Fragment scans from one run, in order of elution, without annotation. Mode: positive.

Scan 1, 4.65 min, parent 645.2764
Medium (10-50%) | 107.0705 111.0443 173.0808 259.1074 365.1702
Strong (above 50% of base peak) | 149.0709 155.0701 193.0970 217.1069 219.0762

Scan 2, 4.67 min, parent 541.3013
Weak (below 10%) | 83.0861 103.0757 155.0701 168.0849 217.1068 360.1376
Medium (10-50%) | 123.0919 149.0709 359.1347
Strong (above 50% of base peak) | 167.0815

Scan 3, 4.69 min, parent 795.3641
Weak (below 10%) | 83.0497 129.0547 156.0735 259.1073
Medium (10-50%) | 111.0443 217.1069 389.1801 433.2065
Strong (above 50% of base peak) | 155.0701 173.0807

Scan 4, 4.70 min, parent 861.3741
Medium (10-50%) | 111.0443 149.0709 173.0808 193.0971 217.1069 219.0762 259.1075 365.1703 861.3719
Strong (above 50% of base peak) | 155.0701

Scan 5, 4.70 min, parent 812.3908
Weak (below 10%) | 156.0735 259.1075 434.2099 649.3060
Medium (10-50%) | 111.0443 389.1800 433.2064
Strong (above 50% of base peak) | 155.0701 173.0807 217.1068

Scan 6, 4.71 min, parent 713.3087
Weak (below 10%) | 156.0735
Medium (10-50%) | 103.0757 111.0443 173.0808 217.1070 225.0427 261.1329 433.2065
Strong (above 50% of base peak) | 155.0702 219.0762

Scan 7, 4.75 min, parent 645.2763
Medium (10-50%) | 111.0442 173.0807 259.1073 323.1134 365.1701
Strong (above 50% of base peak) | 149.0708 155.0701 193.0970 217.1068 219.0761

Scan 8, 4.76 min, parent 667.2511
Weak (below 10%) | 103.0756 111.0443 219.0764 261.1328 389.1798 433.2059
Medium (10-50%) | 155.0701 173.0807 217.1068
Strong (above 50% of base peak) | 667.2579

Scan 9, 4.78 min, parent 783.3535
Medium (10-50%) | 129.0546 185.0809 193.0971 217.1069 259.1074 365.1703
Strong (above 50% of base peak) | 111.0443 155.0701 173.0807 401.1801

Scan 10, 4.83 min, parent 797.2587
Weak (below 10%) | 87.0446 163.0276 217.1069 317.0901
Medium (10-50%) | 155.0701 273.0641 362.1200 471.1534
Strong (above 50% of base peak) | 251.0798 361.1165

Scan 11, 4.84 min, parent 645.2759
Medium (10-50%) | 107.0705 111.0443 173.0808 259.1074 365.1702
Strong (above 50% of base peak) | 149.0709 155.0701 193.0970 217.1069 219.0762

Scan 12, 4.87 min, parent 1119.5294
Medium (10-50%) | 111.0443 149.0709 173.0807 193.0970 213.1018 217.1069 259.1073 365.1701 433.2065
Strong (above 50% of base peak) | 155.0701

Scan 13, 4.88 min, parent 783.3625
Medium (10-50%) | 129.0547 149.0709 185.0809 217.1068 259.1077 401.1797 617.2806
Strong (above 50% of base peak) | 111.0444 155.0701 173.0808

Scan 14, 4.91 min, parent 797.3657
Medium (10-50%) | 111.0443 149.0708 173.0807 193.0970 217.1068 231.1125 303.1335 797.3692
Strong (above 50% of base peak) | 155.0701 259.1073

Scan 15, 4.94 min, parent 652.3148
Medium (10-50%) | 111.0442 156.0735 157.0750 173.0807 174.0840 217.1068 218.1101 219.1119 652.3141
Strong (above 50% of base peak) | 155.0701

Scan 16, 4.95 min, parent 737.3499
Weak (below 10%) | 83.0496 89.0601 129.0546 156.0734 261.1328 433.2063
Medium (10-50%) | 111.0442 173.0807 217.1067
Strong (above 50% of base peak) | 155.0700

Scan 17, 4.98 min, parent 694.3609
Weak (below 10%) | 83.0497 261.1328 433.2067 694.3536
Medium (10-50%) | 111.0443 156.0735 173.0807 217.1068 649.3058
Strong (above 50% of base peak) | 155.0701

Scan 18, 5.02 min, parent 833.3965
Weak (below 10%) | 83.0497 156.0735 389.1801
Medium (10-50%) | 111.0443 129.0547 173.0807 217.1068 229.1068 433.2067
Strong (above 50% of base peak) | 155.0701

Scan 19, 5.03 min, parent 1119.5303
Weak (below 10%) | 261.1330
Medium (10-50%) | 111.0443 149.0709 173.0807 193.0971 217.1069 259.1074 365.1702 433.2063
Strong (above 50% of base peak) | 155.0701

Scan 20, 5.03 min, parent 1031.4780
Weak (below 10%) | 389.1798
Medium (10-50%) | 111.0443 149.0709 173.0808 193.0971 217.1068 259.1074 365.1700 433.2062
Strong (above 50% of base peak) | 155.0701

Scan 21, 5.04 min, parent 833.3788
Weak (below 10%) | 83.0497 156.0735 433.2062
Medium (10-50%) | 111.0443 129.0546 173.0808 217.1069 229.1068 833.3768
Strong (above 50% of base peak) | 155.0702

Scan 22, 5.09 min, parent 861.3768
Medium (10-50%) | 111.0443 149.0709 173.0808 193.0970 217.1068 219.0761 259.1074 365.1702 433.2063
Strong (above 50% of base peak) | 155.0701

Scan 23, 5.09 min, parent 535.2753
Weak (below 10%) | 130.0944 149.0709 345.1903
Medium (10-50%) | 103.0757 111.0444 433.2065
Strong (above 50% of base peak) | 129.0910 155.0701 173.0807 217.1068

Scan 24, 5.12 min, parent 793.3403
Medium (10-50%) | 173.0808 193.0971 217.1068 219.0762 259.1075 297.1342 365.1706
Strong (above 50% of base peak) | 123.0918 149.0709 155.0701

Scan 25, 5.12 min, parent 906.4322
Medium (10-50%) | 111.0443 149.0708 173.0808 193.0970 217.1068 219.0762 259.1073 365.1701 861.3746
Strong (above 50% of base peak) | 155.0701

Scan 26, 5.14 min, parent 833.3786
Weak (below 10%) | 219.0793 229.1071 389.1791
Medium (10-50%) | 111.0443 129.0546 173.0807 217.1069 433.2073 833.3772
Strong (above 50% of base peak) | 155.0701

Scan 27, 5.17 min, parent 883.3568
Weak (below 10%) | 83.0496 111.0443 219.0762 261.1330 389.1804 433.2057
Medium (10-50%) | 155.0701 173.0807 217.1068
Strong (above 50% of base peak) | 883.3571

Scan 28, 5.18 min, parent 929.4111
Weak (below 10%) | 83.0496 156.0735 261.1328 389.1801
Medium (10-50%) | 111.0443 173.0807 217.1068 219.0761 433.2063
Strong (above 50% of base peak) | 155.0701

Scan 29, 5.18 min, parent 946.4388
Weak (below 10%) | 156.0734 261.1328 281.1126 649.3055
Medium (10-50%) | 111.0442 173.0807 217.1068 219.0761 433.2062
Strong (above 50% of base peak) | 155.0700

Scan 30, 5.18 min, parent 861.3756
Medium (10-50%) | 111.0442 149.0708 173.0807 193.0970 217.1068 219.0761 259.1073 365.1701 433.2063
Strong (above 50% of base peak) | 155.0701

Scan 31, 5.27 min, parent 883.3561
Weak (below 10%) | 111.0444 149.0707 173.0807 217.1069 219.0797 433.2059 709.3159 735.2953
Medium (10-50%) | 155.0701
Strong (above 50% of base peak) | 883.3573

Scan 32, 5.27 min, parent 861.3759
Medium (10-50%) | 111.0443 149.0709 173.0808 193.0971 217.1069 219.0762 259.1075 365.1704 433.2063
Strong (above 50% of base peak) | 155.0701

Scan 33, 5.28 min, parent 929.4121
Weak (below 10%) | 156.0736 261.1329 389.1802 649.3068
Medium (10-50%) | 111.0443 173.0808 217.1069 219.0762 433.2064
Strong (above 50% of base peak) | 155.0701

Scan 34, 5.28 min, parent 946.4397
Weak (below 10%) | 156.0735 261.1330 929.4121
Medium (10-50%) | 111.0443 173.0808 217.1069 219.0762 433.2063 649.3063
Strong (above 50% of base peak) | 155.0701

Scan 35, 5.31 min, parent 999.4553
Medium (10-50%) | 111.0443 129.0547 149.0709 173.0808 193.0972 217.1068 259.1074 365.1704 401.1803
Strong (above 50% of base peak) | 155.0701

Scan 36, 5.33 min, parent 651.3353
Medium (10-50%) | 111.0442 129.0546 156.0735 174.0840 217.1068 218.1101 633.3108 634.3140
Strong (above 50% of base peak) | 155.0701 173.0807

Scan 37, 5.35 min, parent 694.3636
Weak (below 10%) | 83.0496 156.0733 694.3638
Medium (10-50%) | 111.0443 129.0546 173.0807 217.1068 433.2066 649.3057
Strong (above 50% of base peak) | 155.0701

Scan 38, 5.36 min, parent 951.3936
Weak (below 10%) | 155.0700 473.2073 543.2515 759.3544 907.4017 908.4029
Strong (above 50% of base peak) | 951.3931

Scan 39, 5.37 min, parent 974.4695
Weak (below 10%) | 156.0735 281.1127
Medium (10-50%) | 111.0443 173.0807 217.1068 219.0761 261.1329 433.2063 649.3059
Strong (above 50% of base peak) | 155.0701

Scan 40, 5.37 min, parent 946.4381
Weak (below 10%) | 156.0735 261.1329 281.1127 649.3057
Medium (10-50%) | 111.0443 173.0808 217.1069 219.0762 433.2064
Strong (above 50% of base peak) | 155.0701

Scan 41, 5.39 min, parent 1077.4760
Medium (10-50%) | 111.0442 149.0708 173.0807 193.0970 217.1068 219.0761 259.1073 365.1701 433.2060
Strong (above 50% of base peak) | 155.0701

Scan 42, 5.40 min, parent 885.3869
Weak (below 10%) | 83.0496 261.1331
Medium (10-50%) | 111.0443 156.0736 173.0809 217.1069 219.0763 389.1801 433.2068
Strong (above 50% of base peak) | 155.0702

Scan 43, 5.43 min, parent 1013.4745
Medium (10-50%) | 111.0443 173.0808 193.0972 217.1069 231.1127 251.0798 259.1075 303.1336 361.1166
Strong (above 50% of base peak) | 155.0702

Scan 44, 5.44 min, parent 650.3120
Weak (below 10%) | 83.0496 101.0600 129.0546 218.1101
Medium (10-50%) | 111.0443 156.0735 173.0807 217.1068 650.3090
Strong (above 50% of base peak) | 155.0701

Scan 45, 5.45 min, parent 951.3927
Weak (below 10%) | 88.0762 389.1809 433.2064
Medium (10-50%) | 111.0443 173.0808 217.1069 251.0798 865.4060 951.3905
Strong (above 50% of base peak) | 155.0702

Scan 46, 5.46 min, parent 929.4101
Weak (below 10%) | 83.0497 156.0735 261.1331 649.3060
Medium (10-50%) | 111.0443 173.0808 217.1069 219.0762 433.2065
Strong (above 50% of base peak) | 155.0702

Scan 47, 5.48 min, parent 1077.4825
Medium (10-50%) | 111.0443 149.0708 173.0808 193.0971 213.1022 217.1069 219.0763 259.1074 365.1701
Strong (above 50% of base peak) | 155.0702

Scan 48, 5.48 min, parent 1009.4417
Medium (10-50%) | 111.0443 123.0917 173.0808 193.0970 217.1069 219.0762 365.1701
Strong (above 50% of base peak) | 149.0709 155.0701 259.1075

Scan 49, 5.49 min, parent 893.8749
Medium (10-50%) | 83.0497 111.0443 377.0887 379.0898 460.1663 460.6678 461.1674 461.6686 462.1656
Strong (above 50% of base peak) | 155.0702

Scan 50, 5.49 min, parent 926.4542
Weak (below 10%) | 83.0497 156.0735 389.1801 433.2064 865.4049 909.4315
Medium (10-50%) | 111.0443 173.0807 217.1069
Strong (above 50% of base peak) | 155.0701

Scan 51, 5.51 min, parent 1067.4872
Weak (below 10%) | 83.0497 201.2405
Medium (10-50%) | 111.0443 129.0546 173.0808 200.2371 217.1069 401.1804 433.2068
Strong (above 50% of base peak) | 155.0702

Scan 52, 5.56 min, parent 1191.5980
Weak (below 10%) | 433.2067
Medium (10-50%) | 111.0443 123.0806 149.0710 173.0808 217.1069 271.1437 865.4055 866.4092
Strong (above 50% of base peak) | 155.0702

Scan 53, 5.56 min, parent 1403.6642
Weak (below 10%) | 83.0497 156.0735 261.1330 389.1800 649.3060
Medium (10-50%) | 111.0443 173.0808 217.1069 433.2065
Strong (above 50% of base peak) | 155.0702

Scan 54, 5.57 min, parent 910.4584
Weak (below 10%) | 83.0497 129.0548 389.1802 433.2063
Medium (10-50%) | 111.0443 156.0736 173.0808 217.1069 865.4058
Strong (above 50% of base peak) | 155.0702

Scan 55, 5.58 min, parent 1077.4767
Weak (below 10%) | 433.2063
Medium (10-50%) | 111.0443 149.0709 173.0808 193.0971 217.1069 219.0762 259.1074 365.1702
Strong (above 50% of base peak) | 155.0701

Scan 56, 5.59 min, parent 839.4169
Weak (below 10%) | 83.0497 261.1331 389.1802
Medium (10-50%) | 111.0443 129.0910 156.0736 173.0807 217.1069 433.2064
Strong (above 50% of base peak) | 155.0701

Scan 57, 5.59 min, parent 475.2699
Weak (below 10%) | 106.0654 108.0685 124.0952 155.0701 173.0808 271.1437 475.2692
Medium (10-50%) | 123.0809 149.0709
Strong (above 50% of base peak) | 123.0917

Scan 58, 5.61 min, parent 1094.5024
Medium (10-50%) | 111.0443 149.0709 173.0808 193.0972 217.1069 219.0763 259.1075 365.1703 433.2064
Strong (above 50% of base peak) | 155.0702

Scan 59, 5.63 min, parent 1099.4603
Weak (below 10%) | 111.0454 173.0805 217.1067 219.0761 433.2142 925.4247 951.4128 952.4184
Medium (10-50%) | 155.0701
Strong (above 50% of base peak) | 1099.4567

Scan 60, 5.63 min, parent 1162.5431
Weak (below 10%) | 83.0496 156.0735 261.1330 649.3060
Medium (10-50%) | 111.0443 173.0808 217.1069 219.0762 433.2064
Strong (above 50% of base peak) | 155.0701

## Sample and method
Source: Homo sapiens
Mass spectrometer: Q Exactive
Study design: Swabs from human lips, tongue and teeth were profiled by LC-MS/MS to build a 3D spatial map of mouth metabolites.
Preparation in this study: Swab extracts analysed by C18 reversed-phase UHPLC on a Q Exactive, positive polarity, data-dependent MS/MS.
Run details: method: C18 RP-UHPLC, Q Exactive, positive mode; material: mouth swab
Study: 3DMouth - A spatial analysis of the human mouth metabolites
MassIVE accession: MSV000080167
